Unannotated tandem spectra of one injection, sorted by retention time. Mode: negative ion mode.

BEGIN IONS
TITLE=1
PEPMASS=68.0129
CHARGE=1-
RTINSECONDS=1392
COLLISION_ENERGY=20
50.0024 46
65.9973 3
68.0130 100
END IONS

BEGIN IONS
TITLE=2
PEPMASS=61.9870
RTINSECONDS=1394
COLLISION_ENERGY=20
61.9871 100
61.9951 13
END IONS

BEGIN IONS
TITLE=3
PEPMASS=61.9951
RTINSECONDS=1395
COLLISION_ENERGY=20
61.9871 100
61.9951 14
END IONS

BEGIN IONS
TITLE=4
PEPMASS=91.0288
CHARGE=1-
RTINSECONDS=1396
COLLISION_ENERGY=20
50.0024 35
59.9661 2
64.0054 2
64.0180 5
65.0133 3
74.9895 28
80.0542 1
84.9275 1
91.0289 100
END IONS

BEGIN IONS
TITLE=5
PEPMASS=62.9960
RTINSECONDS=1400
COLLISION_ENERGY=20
60.9920 1
62.9961 100
END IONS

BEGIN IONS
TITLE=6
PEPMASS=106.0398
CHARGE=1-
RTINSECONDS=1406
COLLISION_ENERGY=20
51.9372 1
64.0180 15
65.0133 20
65.9215 1
65.9974 1
79.0290 1
90.9653 1
106.0399 100
END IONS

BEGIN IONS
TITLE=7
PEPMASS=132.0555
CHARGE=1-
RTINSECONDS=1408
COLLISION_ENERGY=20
50.0024 6
64.0180 10
65.0133 15
65.9330 4
67.0289 70
77.0132 6
81.0445 22
91.0289 100
105.0446 36
132.0556 61
END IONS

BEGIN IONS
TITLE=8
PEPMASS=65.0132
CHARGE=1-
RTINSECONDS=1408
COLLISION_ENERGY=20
64.0054 5
65.0133 100
END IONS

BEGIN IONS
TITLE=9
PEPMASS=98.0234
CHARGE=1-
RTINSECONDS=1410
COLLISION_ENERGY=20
51.9290 4
64.0212 3
66.0086 6
68.0242 5
69.9348 3
69.9372 3
70.0286 4
80.0129 10
98.0235 100
END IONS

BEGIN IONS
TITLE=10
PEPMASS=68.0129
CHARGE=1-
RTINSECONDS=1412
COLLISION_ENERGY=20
50.0024 47
65.9973 4
68.0130 100
END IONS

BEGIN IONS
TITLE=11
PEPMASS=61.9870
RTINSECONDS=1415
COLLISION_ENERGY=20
61.9871 100
61.9951 14
END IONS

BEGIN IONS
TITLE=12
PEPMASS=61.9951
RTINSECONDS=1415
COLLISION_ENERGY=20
61.9871 100
61.9951 14
END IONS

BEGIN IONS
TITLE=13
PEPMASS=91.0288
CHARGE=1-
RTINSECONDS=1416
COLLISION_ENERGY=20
50.0024 27
59.9660 1
62.0664 1
64.0054 1
64.0180 5
65.0133 2
67.0055 1
74.9895 19
91.0289 100
END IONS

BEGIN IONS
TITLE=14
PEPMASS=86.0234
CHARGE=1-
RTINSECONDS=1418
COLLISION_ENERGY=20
56.9689 4
68.0129 8
86.0235 100
END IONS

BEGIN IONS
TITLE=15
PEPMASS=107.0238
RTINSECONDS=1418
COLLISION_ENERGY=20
64.0055 7
64.0180 2
65.0133 100
65.9973 15
66.0085 6
107.0240 11
END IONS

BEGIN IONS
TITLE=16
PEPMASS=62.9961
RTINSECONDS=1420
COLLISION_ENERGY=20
59.0033 1
62.9961 100
END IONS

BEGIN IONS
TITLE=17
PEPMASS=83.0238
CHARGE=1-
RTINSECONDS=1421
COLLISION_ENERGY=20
65.0133 5
65.9973 2
68.0003 2
83.0238 100
END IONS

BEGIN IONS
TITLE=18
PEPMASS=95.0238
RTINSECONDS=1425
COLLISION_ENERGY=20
68.0130 6
76.9688 100
95.0238 8
END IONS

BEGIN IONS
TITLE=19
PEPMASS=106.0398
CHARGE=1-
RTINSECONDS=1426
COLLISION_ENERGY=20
64.0181 14
65.0133 20
65.9974 1
79.0290 2
106.0398 100
END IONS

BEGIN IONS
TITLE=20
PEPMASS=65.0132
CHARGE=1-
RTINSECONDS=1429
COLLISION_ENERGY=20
64.0054 5
65.0133 100
END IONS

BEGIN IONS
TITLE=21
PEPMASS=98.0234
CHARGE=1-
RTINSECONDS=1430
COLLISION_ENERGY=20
66.0085 6
68.0130 4
68.0240 2
70.0285 3
80.0129 6
98.0235 100
END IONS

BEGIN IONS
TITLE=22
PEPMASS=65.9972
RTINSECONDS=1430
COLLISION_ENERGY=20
65.9973 99
66.0085 100
END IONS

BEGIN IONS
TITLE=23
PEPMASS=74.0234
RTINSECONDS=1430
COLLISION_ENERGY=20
53.6830 3
56.3048 2
57.9922 100
59.0126 6
59.9840 11
66.8694 2
74.0235 79
END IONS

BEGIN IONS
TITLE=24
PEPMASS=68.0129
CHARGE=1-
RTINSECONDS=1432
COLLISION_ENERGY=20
50.0024 43
65.9973 4
68.0129 100
END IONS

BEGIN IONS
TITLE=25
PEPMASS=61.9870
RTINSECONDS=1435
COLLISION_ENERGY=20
61.9871 100
61.9951 16
END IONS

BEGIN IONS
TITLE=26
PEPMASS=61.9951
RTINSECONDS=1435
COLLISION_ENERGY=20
61.9871 100
61.9951 15
END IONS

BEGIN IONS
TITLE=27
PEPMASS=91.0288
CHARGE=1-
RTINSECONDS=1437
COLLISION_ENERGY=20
50.0024 24
59.9661 2
64.0055 2
64.0180 6
65.0133 2
66.9452 1
69.8888 1
74.9895 13
87.9809 1
91.0289 100
END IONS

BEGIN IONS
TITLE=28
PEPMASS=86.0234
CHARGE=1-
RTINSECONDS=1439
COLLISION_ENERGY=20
57.9922 6
58.0048 3
59.0126 3
68.0130 5
86.0235 100
END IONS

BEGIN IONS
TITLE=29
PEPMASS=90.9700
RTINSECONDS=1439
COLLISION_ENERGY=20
50.0024 100
59.9660 6
64.0054 7
64.0180 18
65.0132 4
74.9895 47
75.9755 2
90.9701 90
END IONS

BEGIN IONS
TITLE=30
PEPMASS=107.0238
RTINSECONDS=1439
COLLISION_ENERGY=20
64.0055 9
65.0133 100
65.9973 25
66.0085 5
107.0239 13
END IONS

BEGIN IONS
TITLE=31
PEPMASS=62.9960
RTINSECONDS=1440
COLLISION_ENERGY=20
62.9961 100
END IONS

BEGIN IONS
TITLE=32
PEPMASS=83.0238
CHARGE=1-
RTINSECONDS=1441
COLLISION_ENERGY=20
65.0133 7
65.9973 2
68.0004 3
83.0238 100
END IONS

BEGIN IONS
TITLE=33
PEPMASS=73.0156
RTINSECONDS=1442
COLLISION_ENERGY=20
56.7210 9
57.9923 9
61.3809 6
61.4545 6
63.3759 7
64.0153 7
64.0572 7
64.1126 7
66.7848 8
73.0157 100
END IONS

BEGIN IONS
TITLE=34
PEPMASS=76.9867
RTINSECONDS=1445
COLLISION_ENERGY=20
59.9841 100
END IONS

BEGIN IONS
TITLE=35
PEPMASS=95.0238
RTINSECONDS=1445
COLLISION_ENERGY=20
58.9707 2
68.0129 9
76.9688 100
95.0238 10
END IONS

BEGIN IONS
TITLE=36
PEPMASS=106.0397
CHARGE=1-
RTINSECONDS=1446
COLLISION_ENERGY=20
64.0180 13
65.0133 18
65.9973 2
79.0289 2
106.0398 100
END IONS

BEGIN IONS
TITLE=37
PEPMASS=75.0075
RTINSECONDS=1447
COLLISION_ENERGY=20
52.1297 1
57.9923 4
60.8792 1
61.4480 2
72.7792 1
72.8567 2
72.9919 7
75.0075 100
END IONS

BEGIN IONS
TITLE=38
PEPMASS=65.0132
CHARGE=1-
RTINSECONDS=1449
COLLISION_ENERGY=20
64.0055 5
65.0133 100
END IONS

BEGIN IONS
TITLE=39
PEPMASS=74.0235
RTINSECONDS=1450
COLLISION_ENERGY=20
57.9922 100
59.0126 3
59.9840 10
74.0235 86
END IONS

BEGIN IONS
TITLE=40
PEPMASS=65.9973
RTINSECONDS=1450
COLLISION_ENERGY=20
65.9973 100
66.0085 97
END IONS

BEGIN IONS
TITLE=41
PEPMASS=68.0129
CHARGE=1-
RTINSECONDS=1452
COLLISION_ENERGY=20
50.0024 34
65.9973 4
68.0129 100
END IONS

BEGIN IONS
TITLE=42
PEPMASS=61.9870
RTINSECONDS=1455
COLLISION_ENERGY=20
61.9871 100
61.9951 15
END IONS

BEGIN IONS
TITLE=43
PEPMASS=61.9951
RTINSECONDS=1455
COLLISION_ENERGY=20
61.9871 100
61.9951 14
END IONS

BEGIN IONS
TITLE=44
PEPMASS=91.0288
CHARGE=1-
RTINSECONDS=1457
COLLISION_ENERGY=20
50.0024 32
59.9661 2
64.0054 2
64.0180 7
64.0600 1
64.0691 1
65.0133 1
74.9895 14
91.0289 100
END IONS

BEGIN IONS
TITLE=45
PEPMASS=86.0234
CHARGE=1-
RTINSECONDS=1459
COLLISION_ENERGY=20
57.9923 5
58.0286 3
59.0127 5
68.0129 5
86.0235 100
END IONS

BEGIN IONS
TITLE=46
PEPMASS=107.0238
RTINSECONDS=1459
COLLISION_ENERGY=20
64.0055 11
65.0133 100
65.9973 39
66.0086 6
107.0239 16
END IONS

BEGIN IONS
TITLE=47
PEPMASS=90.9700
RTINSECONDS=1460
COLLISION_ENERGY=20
50.0024 100
59.9660 3
64.0054 5
64.0180 21
65.0133 4
74.9895 42
90.9701 80
END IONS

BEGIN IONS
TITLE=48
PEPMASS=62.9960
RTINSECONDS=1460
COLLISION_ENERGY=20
57.9811 1
58.9002 1
58.9378 1
62.9961 100
END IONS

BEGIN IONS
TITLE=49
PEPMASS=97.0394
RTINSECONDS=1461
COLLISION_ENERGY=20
50.0025 5
67.0290 6
69.0083 7
78.9578 100
78.9656 50
82.0160 8
97.0395 79
END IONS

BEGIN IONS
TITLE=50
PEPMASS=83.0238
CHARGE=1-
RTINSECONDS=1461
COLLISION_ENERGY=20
56.0004 1
65.0133 7
65.9973 2
68.0004 2
83.0238 100
END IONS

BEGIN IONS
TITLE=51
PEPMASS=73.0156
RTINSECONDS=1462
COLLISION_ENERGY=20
56.0130 5
56.6408 5
57.9922 8
61.2634 4
62.7487 4
64.3281 5
69.6228 4
73.0156 100
END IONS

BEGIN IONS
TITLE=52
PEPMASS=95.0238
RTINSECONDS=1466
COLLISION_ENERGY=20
58.9706 2
68.0130 11
76.9688 100
95.0238 12
END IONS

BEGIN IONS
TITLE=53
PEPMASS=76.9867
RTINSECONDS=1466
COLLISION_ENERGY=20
59.9840 100
END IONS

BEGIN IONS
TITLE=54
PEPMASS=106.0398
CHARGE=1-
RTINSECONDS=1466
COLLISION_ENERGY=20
64.0180 14
65.0133 20
65.9973 2
69.8811 1
79.0289 2
106.0399 100
END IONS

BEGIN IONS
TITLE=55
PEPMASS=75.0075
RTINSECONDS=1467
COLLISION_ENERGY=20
57.9922 3
58.9037 1
58.9245 1
58.9262 1
59.9659 1
61.2328 1
69.9213 1
72.9918 7
75.0075 100
END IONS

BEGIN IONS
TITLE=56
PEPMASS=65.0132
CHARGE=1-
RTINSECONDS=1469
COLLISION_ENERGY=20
64.0055 6
65.0133 100
END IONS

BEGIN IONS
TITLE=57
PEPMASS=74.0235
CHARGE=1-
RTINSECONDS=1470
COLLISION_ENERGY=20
57.9922 100
59.0126 3
59.9841 9
74.0235 82
END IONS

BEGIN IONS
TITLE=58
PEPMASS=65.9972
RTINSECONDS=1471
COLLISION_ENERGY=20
65.9973 100
66.0085 93
END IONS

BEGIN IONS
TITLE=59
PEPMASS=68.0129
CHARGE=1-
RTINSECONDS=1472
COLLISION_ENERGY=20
50.0024 38
65.9973 4
68.0129 100
END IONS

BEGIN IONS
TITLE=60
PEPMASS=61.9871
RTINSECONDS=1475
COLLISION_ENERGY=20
61.9871 100
61.9951 14
END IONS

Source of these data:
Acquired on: Q Exactive
Run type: pooled QC
Method: HILIC negative mode
Sample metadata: material: Bacterial cells; chromatography: HILIC; SeQuant ZIC- pHILIC (150 x 2.1mm,5um)
Project: Homarine catabolism: Ruegeria pomeroyi DSS-3 comparative metabolomics under homarine and glucose supported growth
